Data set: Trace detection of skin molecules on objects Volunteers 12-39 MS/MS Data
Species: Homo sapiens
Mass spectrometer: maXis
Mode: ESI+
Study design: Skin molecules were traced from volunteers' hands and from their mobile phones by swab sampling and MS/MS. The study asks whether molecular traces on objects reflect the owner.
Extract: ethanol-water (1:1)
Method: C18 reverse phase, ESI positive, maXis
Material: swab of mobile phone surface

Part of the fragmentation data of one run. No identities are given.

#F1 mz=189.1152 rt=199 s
peak_mz  Int.
83.0877  37
97.1095  50
99.0831  45
107.9636  43
117.0681  34
121.0650  26
125.0954  73
125.9824  18
126.0962  40
126.1208  18
131.0819  34
143.1005  30
144.1014  34
145.0866  37
148.9493  38
149.9679  24
152.9636  29
153.0939  31
166.9877  39
168.0275  25
168.0739  41
170.9581  46
171.1019  67
171.1272  36
172.1093  14
189.1146  100

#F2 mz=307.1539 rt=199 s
peak_mz  Int.
92.0546  21
97.0293  18
101.1005  19
107.9719  21
128.0600  13
165.1247  16
169.0963  13
186.9258  14
190.1259  12
191.1363  16
193.1209  19
196.0224  22
198.0769  21
201.0068  12
201.0519  13
201.0942  16
202.0428  28
207.9995  12
233.0464  21
239.1114  19
243.0885  20
248.0778  24
251.2671  12
255.1148  22
261.0344  15
265.0790  16
265.2571  12
267.0414  12
277.1343  18
282.1724  18
289.1363  16
291.2604  12
292.0585  13
305.1364  12
305.2371  13
307.1526  100

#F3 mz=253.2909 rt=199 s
peak_mz  Int.
85.0982  68
100.1171  73
117.9951  37
141.0903  48
147.1129  80
155.0910  80
157.1932  73
163.0511  80
175.1095  70
193.0131  73
194.1087  62
208.0970  70
209.1166  82
211.0160  100
219.2026  35
229.0895  47
234.9629  83
235.1001  77
237.1658  87
241.0742  80
253.2917  22

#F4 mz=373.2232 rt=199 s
peak_mz  Int.
89.0599  40
91.0803  52
116.0825  44
119.0859  41
123.0444  53
127.0785  51
133.1138  39
134.0887  44
135.1132  40
143.1077  39
144.0799  46
188.1049  52
193.1587  73
195.0713  46
200.1450  38
211.1680  100
214.8755  48
217.0938  40
225.2530  48
250.1808  44
251.1473  41
255.0577  52
257.1103  40
271.1026  46
286.1313  54
330.0779  37
336.1136  48
336.2266  36
343.1426  37
354.6609  50
356.0667  46
357.1708  40
364.0891  36
364.2220  38
365.2018  36
371.1662  41

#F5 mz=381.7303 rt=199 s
peak_mz  Int.
107.0564  29
133.0894  65
150.1068  33
166.0897  36
168.1125  43
185.0734  30
195.1019  46
202.0598  42
202.0824  43
210.1212  100
218.1234  44
225.1098  33
243.9326  29
246.0835  39
248.1310  46
249.1455  63
255.1752  32
263.0851  48
263.1528  42
285.0727  28
286.0977  43
298.0911  33
301.6898  29
301.8487  32
309.1967  29
313.2078  33
331.2170  39
335.0971  36
350.1178  30
359.1843  43
360.2630  29
360.3385  43
364.0702  30
373.2129  31
373.7173  35
379.1949  38

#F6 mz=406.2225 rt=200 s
peak_mz  Int.
89.0589  6
124.0789  7
131.0431  6
133.0859  6
144.0759  8
177.1119  9
178.1195  6
185.0544  5
188.1008  7
195.1018  5
197.0426  5
228.1453  6
232.1304  5
245.0737  6
257.1038  6
265.1274  6
273.1199  6
276.1551  7
277.0977  5
285.1700  6
320.1832  5
325.1072  7
329.6913  6
343.1130  7
361.1504  6
372.6805  7
373.0991  7
381.7063  7
383.9981  5
387.1024  5
391.2057  8
395.2355  5
395.7338  9
398.9132  6
403.7122  7
406.2187  100

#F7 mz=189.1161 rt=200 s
peak_mz  Int.
97.0684  14
97.1027  38
97.9718  17
99.0910  19
101.0325  20
101.0945  21
105.9604  13
107.0844  23
112.0873  25
116.0418  32
119.1080  27
124.9932  29
125.0949  100
126.1118  24
129.0927  17
143.9963  16
144.9620  17
144.9836  18
153.0840  20
164.1142  21
166.9311  16
168.0222  16
171.1029  62
180.0142  21
189.1140  47

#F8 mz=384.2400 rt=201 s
peak_mz  Int.
89.0607  58
91.0745  43
102.0685  43
107.0748  38
133.0854  100
142.0936  50
144.0751  34
155.0979  47
159.9628  35
177.1121  82
178.1116  59
194.0366  42
210.0810  44
218.9347  52
221.1372  83
223.1002  35
231.0954  46
237.0953  43
243.1504  44
247.0858  42
265.1613  55
267.0933  38
279.0111  47
279.1672  38
281.2111  52
287.0790  35
295.1933  35
305.0042  40
326.1514  47
342.0419  54
351.1007  48
355.0579  35
369.1379  36
381.8967  35
382.1976  43
382.2233  64

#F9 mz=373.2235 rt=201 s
peak_mz  Int.
89.0589  33
122.0239  40
133.0793  25
135.1104  35
142.0889  34
166.0894  38
169.0497  34
177.1151  73
187.0807  31
193.1577  65
194.1557  35
205.0672  34
211.1679  100
213.0632  26
229.0653  42
232.1244  38
241.0742  27
249.0841  28
254.1532  38
255.0195  29
263.1334  31
263.1591  38
265.1695  29
267.9325  31
275.0327  35
307.1021  27
311.1263  28
317.2065  33
332.0425  27
334.0421  37
345.1309  26
348.1446  26
362.2131  37
371.1753  38
371.2116  47
373.2182  38

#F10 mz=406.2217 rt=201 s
peak_mz  Int.
89.0619  68
144.0703  22
166.0887  24
170.0518  20
177.1139  50
181.0589  24
188.1028  20
200.9841  23
206.9910  20
210.1194  58
221.9284  26
233.1343  20
253.1460  21
267.0575  20
277.0480  21
279.0210  22
283.1652  26
290.0973  20
310.0853  26
319.1005  21
320.0639  22
324.2149  24
328.2124  21
359.2555  20
373.1028  20
373.2188  20
385.1758  20
388.2730  20
395.2310  100
395.7321  47
396.7276  24
398.1509  23
403.7043  50
404.2179  24

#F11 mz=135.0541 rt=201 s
peak_mz  Int.
107.4620  19
117.0658  22
135.0537  100

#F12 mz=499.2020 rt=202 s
peak_mz  Int.
151.0413  24
165.0377  21
183.0983  16
185.1193  14
203.0502  15
217.0584  15
235.0969  12
239.0621  10
240.1055  22
254.1563  19
259.1324  13
267.0640  12
269.8988  16
273.1658  15
283.1619  18
285.0926  12
316.1093  13
318.8235  14
337.1292  13
338.1178  13
338.9814  14
341.0495  11
354.1553  11
357.0991  13
367.0775  11
377.1431  13
400.0260  12
407.2052  12
459.1370  16
460.9071  10
476.1357  18
497.1591  10
497.2052  18
497.2363  11
497.2911  16
499.1948  100

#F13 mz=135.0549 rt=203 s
peak_mz  Int.
97.9874  32
107.9718  26
117.9561  27
125.9532  30
128.0441  30
131.9781  37
135.0527  100

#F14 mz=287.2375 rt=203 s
peak_mz  Int.
107.0460  16
109.0677  19
119.0927  17
127.1097  18
133.0655  17
140.9650  19
143.1408  11
145.0457  16
156.1427  11
174.1160  18
184.1703  100
184.9190  10
185.1790  22
185.2058  14
189.0496  17
196.9113  16
199.1529  17
208.1197  26
212.0802  16
228.0040  16
233.1585  13
234.9505  19
243.8050  13
244.0410  19
244.9400  16
253.0099  11
253.0890  18
253.1776  13
258.8955  9
267.0704  17
270.1373  17
270.1732  21
275.0701  16
285.2168  13
285.2739  33

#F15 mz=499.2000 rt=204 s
peak_mz  Int.
93.0339  71
143.0338  97
151.0388  68
169.0393  73
175.1145  56
182.0529  68
199.0855  69
202.1048  66
207.0453  100
211.0678  61
217.1346  82
239.1419  47
258.1505  81
285.1597  81
286.0536  97
296.0582  48
296.1266  56
302.0730  60
304.1295  94
309.1579  48
319.8824  65
345.1085  56
351.1229  87
357.2080  61
359.2480  77
374.0713  87
385.1600  65
394.9708  58
412.1317  84
474.1242  85
483.1473  63
496.1680  44
496.2123  48
496.2522  56
496.2871  79
497.2416  77

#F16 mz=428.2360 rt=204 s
peak_mz  Int.
80.9481  10
94.8883  10
97.0625  10
134.9809  13
140.0645  15
143.0671  11
176.0131  11
177.1123  9
182.0261  10
188.1080  12
210.1155  13
251.9829  11
254.1404  9
268.1504  13
299.1251  10
303.1473  11
310.1552  12
311.0945  11
335.2206  10
347.2211  11
349.0578  9
349.1432  10
359.6891  12
367.1917  13
369.1310  11
370.3077  12
404.6529  11
411.2440  9
411.6918  12
417.2417  19
417.7430  9
418.2325  12
425.2459  21
425.7177  9
426.2395  12
428.2318  100

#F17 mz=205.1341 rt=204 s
peak_mz  Int.
97.9343  18
102.0986  19
128.0553  19
154.9917  26
163.0027  14
178.1213  59
185.0840  24
188.0719  20
205.1342  100

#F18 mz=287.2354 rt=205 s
peak_mz  Int.
99.0474  19
148.1226  17
153.0863  18
156.1351  29
161.1394  23
175.0277  11
179.0814  13
184.1695  100
184.1970  21
185.1657  19
210.1558  17
211.1486  11
226.9242  5
228.1150  6
235.0083  19
253.0794  22
259.0811  16
261.0983  13
266.0865  11
268.1601  13
269.2206  25
285.2906  12
287.2321  33

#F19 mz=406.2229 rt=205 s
peak_mz  Int.
87.0454  29
89.0606  43
107.0500  27
133.0836  57
134.0951  20
146.0966  32
150.0335  18
155.0979  24
177.1114  46
178.1087  23
183.2139  30
224.0813  19
228.1180  24
233.0765  23
234.0733  19
243.1471  21
250.0829  20
262.1630  21
272.8929  29
276.1450  27
277.1571  21
278.1346  23
293.0956  20
313.1602  27
316.0703  22
318.2128  24
368.2059  18
385.2301  24
386.2218  27
390.1755  25
395.7218  23
396.7313  26
403.7332  24
404.1968  22
404.2249  27
406.2182  100

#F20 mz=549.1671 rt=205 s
peak_mz  Int.
115.9603  65
125.0598  46
133.9708  46
207.0624  66
218.0262  50
222.1120  65
234.0551  50
266.1903  78
267.1483  43
284.1128  79
286.0838  66
330.9705  46
341.9276  41
403.0103  59
408.2168  43
426.0458  50
444.0087  60
450.4894  71
452.0990  51
465.1302  75
478.0900  51
494.7514  62
502.6963  49
504.1464  84
509.2270  47
509.9857  94
510.1653  53
518.9979  82
519.4808  94
520.7435  91
526.9929  74
528.0022  76
533.2748  49
537.1624  65
537.5081  100
546.2850  72

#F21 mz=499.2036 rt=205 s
peak_mz  Int.
151.0363  94
189.0249  95
205.0727  87
232.1514  52
239.9359  37
251.0745  53
291.1548  58
294.2576  66
295.0906  50
297.0992  29
301.0921  52
303.1003  97
311.1330  68
325.3220  45
347.8067  39
350.0467  97
373.1295  66
381.0030  66
396.1651  61
408.1124  73
411.1390  84
415.1852  58
422.6744  100
430.1480  73
431.7043  73
437.2296  69
447.1359  32
448.2131  86
448.5247  48
464.8557  47
475.2072  63
476.0746  47
483.1559  60
489.1849  58
493.1161  55
497.1650  45

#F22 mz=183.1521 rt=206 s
peak_mz  Int.
95.9860  8
97.9697  18
97.9973  12
101.9520  7
112.9796  3
113.9667  6
116.0010  6
123.0796  8
137.0636  10
137.1009  8
141.9632  8
142.9624  8
143.9628  8
143.9966  8
156.0184  10
156.1367  71
157.1448  19
162.0091  19
163.9613  9
171.0620  6
177.0197  5
183.1510  100

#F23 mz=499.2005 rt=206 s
peak_mz  Int.
151.0437  100
164.1141  37
167.0800  42
194.0781  37
226.9512  32
231.0257  32
233.0735  46
267.0412  41
269.1152  37
275.0853  28
295.0770  41
295.1932  34
305.0284  35
305.0874  38
307.7330  39
321.1106  24
359.0822  59
392.1068  24
413.2831  28
414.1123  42
418.1364  41
421.6653  30
432.4279  41
437.2173  37
443.1699  29
446.0981  53
458.7492  26
463.1297  40
471.7457  45
479.2867  33
479.3215  35
481.2260  31
487.7918  32
493.2488  34
497.1546  32
497.1801  32

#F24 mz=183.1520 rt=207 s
peak_mz  Int.
84.9615  9
97.9658  20
125.9979  11
137.0613  14
139.1154  15
139.9069  12
139.9234  8
141.9584  18
142.9672  7
143.9932  20
156.0855  11
156.1389  100
157.1382  10
157.1706  9
158.1394  11
159.0686  12
159.9720  24
160.9880  9
162.0014  7
162.1736  4
170.0388  6
172.1301  17
173.0680  17
178.9963  13
179.9074  7
183.1485  79

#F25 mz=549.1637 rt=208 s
peak_mz  Int.
88.9988  26
175.0409  25
181.0508  23
183.0713  36
193.0820  27
217.0877  21
230.1048  32
249.0808  29
261.1563  25
295.1305  26
295.1795  24
309.1754  33
321.9165  29
330.3775  31
331.2092  21
334.6711  28
335.0932  24
341.1302  24
369.2103  27
378.0666  24
451.4929  28
453.9615  30
460.7021  23
472.6748  33
488.9477  25
500.1316  32
502.4825  30
510.1655  22
519.4956  33
526.9839  28
527.9613  25
528.4778  28
531.1464  28
533.2750  30
547.2013  22
549.1585  100

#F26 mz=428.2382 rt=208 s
peak_mz  Int.
80.0613  74
87.0473  51
89.0626  53
102.0665  53
124.0811  64
131.0832  58
151.0510  61
155.1057  100
168.1098  64
177.1123  58
178.1035  47
179.1267  48
190.1257  51
199.1192  44
233.0857  53
240.8981  42
245.1607  59
261.1081  42
290.0972  40
293.0310  44
307.6876  64
310.2183  42
329.1100  58
347.0878  65
363.0271  46
369.1224  65
378.2290  54
391.0797  61
391.2449  47
408.2130  43
413.1174  72
417.2260  61
417.2585  57
425.2219  64
426.1363  65
426.2521  77

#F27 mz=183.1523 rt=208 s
peak_mz  Int.
82.9409  13
84.8791  14
97.9698  17
102.9677  14
109.1030  12
115.9722  12
125.8306  7
125.9868  11
133.9801  10
136.9915  19
137.0637  5
141.9565  13
142.0486  14
142.9649  10
143.9963  7
147.1176  14
151.1758  10
153.0570  13
156.1406  100
157.1393  20
157.1732  17
158.1470  12
159.9628  11
160.0609  15
162.0850  12
163.0079  12
167.1007  14
171.0829  12
172.9870  3
177.1468  3
183.1485  73

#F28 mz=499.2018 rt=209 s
peak_mz  Int.
145.0482  30
151.0400  41
158.0520  28
169.0423  47
185.0787  30
221.0554  26
233.0727  25
251.0873  28
261.1468  29
302.1008  24
314.1079  24
324.2365  23
329.0814  32
331.1155  26
349.1397  28
361.9861  30
383.8929  30
406.3069  23
429.2374  22
438.9741  35
439.8161  24
441.2979  23
451.1021  36
454.8265  24
458.2342  23
465.2808  26
469.2570  34
469.7561  30
473.6829  23
477.2082  26
480.2409  64
480.7334  37
496.9704  30
497.1740  23
497.2836  22
499.1985  100

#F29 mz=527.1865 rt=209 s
peak_mz  Int.
93.0954  16
155.0637  20
157.0909  17
171.0595  27
181.0516  100
185.0787  21
199.0599  25
205.1242  23
207.0769  21
217.0292  23
226.9903  20
236.0737  17
245.0674  21
263.1205  20
265.1080  19
274.9898  16
275.0887  19
289.1768  20
305.0563  26
328.1549  25
336.0551  23
343.1056  19
360.0439  21
363.1447  19
368.9660  26
381.8967  17
403.6736  18
407.1893  19
497.9373  17
498.4921  23
499.5361  28
505.7153  18
507.4923  25
512.3196  17
524.2704  18
525.2961  16

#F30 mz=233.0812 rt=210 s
peak_mz  Int.
113.9625  12
136.8356  9
184.0845  13
186.1217  15
191.0729  13
191.1004  10
191.9398  13
200.1027  18
233.0785  100

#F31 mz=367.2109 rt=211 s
peak_mz  Int.
110.0334  33
122.0954  23
123.0377  23
145.1080  27
149.0584  19
154.0895  25
180.0755  20
182.1066  27
183.1492  19
185.1355  27
195.0989  28
216.1248  23
232.9187  21
233.1160  18
234.1191  40
243.2030  22
251.1261  39
252.1345  20
269.1381  34
279.0408  22
284.8844  30
300.9197  25
311.1787  23
319.1963  18
323.0914  21
328.0863  19
329.0884  19
331.1515  19
331.1985  19
343.3854  27
348.1259  30
349.1885  20
362.1637  18
365.1190  45
365.1889  100
367.2069  73

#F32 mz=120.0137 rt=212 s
peak_mz  Int.
74.9223  71
92.0506  91
96.9959  91
102.0082  76
106.0320  100
109.0427  26

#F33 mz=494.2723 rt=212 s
peak_mz  Int.
113.1001  9
124.0766  16
142.0817  10
144.0702  9
151.0437  9
155.0165  10
165.0708  10
166.0934  14
177.1131  10
179.1214  14
188.0993  10
211.0909  9
214.1152  10
248.0932  16
257.1196  10
261.1081  12
282.1721  10
283.1752  10
298.1800  11
313.1014  11
357.0727  14
360.0928  12
396.0940  11
396.1217  13
431.1015  10
458.2552  12
459.5204  10
462.4238  13
472.1604  13
474.5790  12
483.2784  10
483.7808  9
491.8233  15
492.2664  14
492.3064  11
494.2669  100

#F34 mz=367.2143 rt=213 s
peak_mz  Int.
91.0517  55
101.0584  60
107.0850  51
124.0788  72
177.1122  52
181.0534  52
207.2084  44
208.1111  55
209.1163  67
210.0837  39
219.0875  53
223.1268  50
224.0575  53
232.1302  41
245.1575  43
249.1435  52
251.1300  61
251.1627  43
252.0712  39
265.1401  56
279.1636  49
284.1229  56
293.1284  51
296.0171  48
301.1128  48
308.0888  42
309.1718  59
319.1749  70
321.1533  55
335.0967  67
348.2074  55
351.1116  48
355.0837  51
355.2224  64
365.1846  100
365.2811  44

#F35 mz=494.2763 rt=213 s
peak_mz  Int.
96.0931  61
103.0371  67
124.0810  60
133.0608  61
151.0359  97
157.0883  61
161.0914  78
162.0646  63
165.0580  78
169.0496  63
175.1224  67
183.1089  61
191.0398  97
199.1192  75
200.2573  67
210.1087  75
227.1219  75
239.1326  64
254.1561  84
279.0972  73
295.0837  66
295.1487  78
298.6746  100
325.2144  63
343.0464  67
410.1195  64
425.1761  73
436.1492  69
446.0853  66
471.1324  67
483.2759  81
483.4488  75
483.7943  78
491.2455  97
491.7654  88
492.2783  90

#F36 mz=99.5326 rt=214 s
peak_mz  Int.
79.0164  61
86.0298  64
87.0046  100
88.0203  56
95.9391  14
97.0283  48
97.8792  49

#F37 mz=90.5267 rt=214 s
peak_mz  Int.
79.0173  100
87.0009  51
87.6774  55
88.0219  98

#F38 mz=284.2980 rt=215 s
peak_mz  Int.
85.1009  100
91.0516  40
99.0770  42
109.0634  59
113.1317  32
115.0775  50
121.1020  42
147.1247  39
153.0912  47
153.1601  39
155.1824  39
165.0963  42
173.0966  28
179.0281  50
181.1230  29
193.0846  49
209.0703  33
209.1968  41
211.1572  37
216.9235  29
223.1356  14
229.1042  40
242.9207  39
245.0484  45
247.0198  42
249.1748  39
265.1627  33
266.2746  16
272.1214  46
282.0651  28

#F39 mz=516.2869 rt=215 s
peak_mz  Int.
87.0510  15
89.0576  31
99.0454  13
133.0929  15
177.1122  16
181.0534  14
187.0397  16
191.1607  19
192.1132  16
193.1593  15
226.0263  13
273.0703  16
274.9136  13
275.1709  13
320.1668  16
333.1265  15
337.2040  16
365.1632  17
376.1702  18
398.7141  18
427.1465  14
432.8412  16
436.0037  13
437.1921  15
439.1361  17
459.1920  16
474.5137  15
478.2943  14
501.7959  18
505.2902  21
512.3145  19
513.2267  16
513.2628  23
513.8087  17
514.2960  15
516.2883  100

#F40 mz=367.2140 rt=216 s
peak_mz  Int.
99.0910  32
125.0910  40
137.0543  47
138.0292  57
152.9929  45
183.0955  32
193.1179  32
195.1267  38
197.0677  35
208.1083  29
213.1879  38
220.1338  44
221.0080  44
226.1670  40
251.1259  67
252.1187  50
265.1435  36
266.0866  32
273.1559  56
277.1009  41
281.8349  28
305.0909  31
305.1604  38
309.1692  27
310.1868  39
322.0985  40
323.1165  29
326.1512  47
330.1101  44
333.1811  28
335.1696  27
349.2121  56
364.6544  38
364.8519  39
365.1618  66
365.1946  100
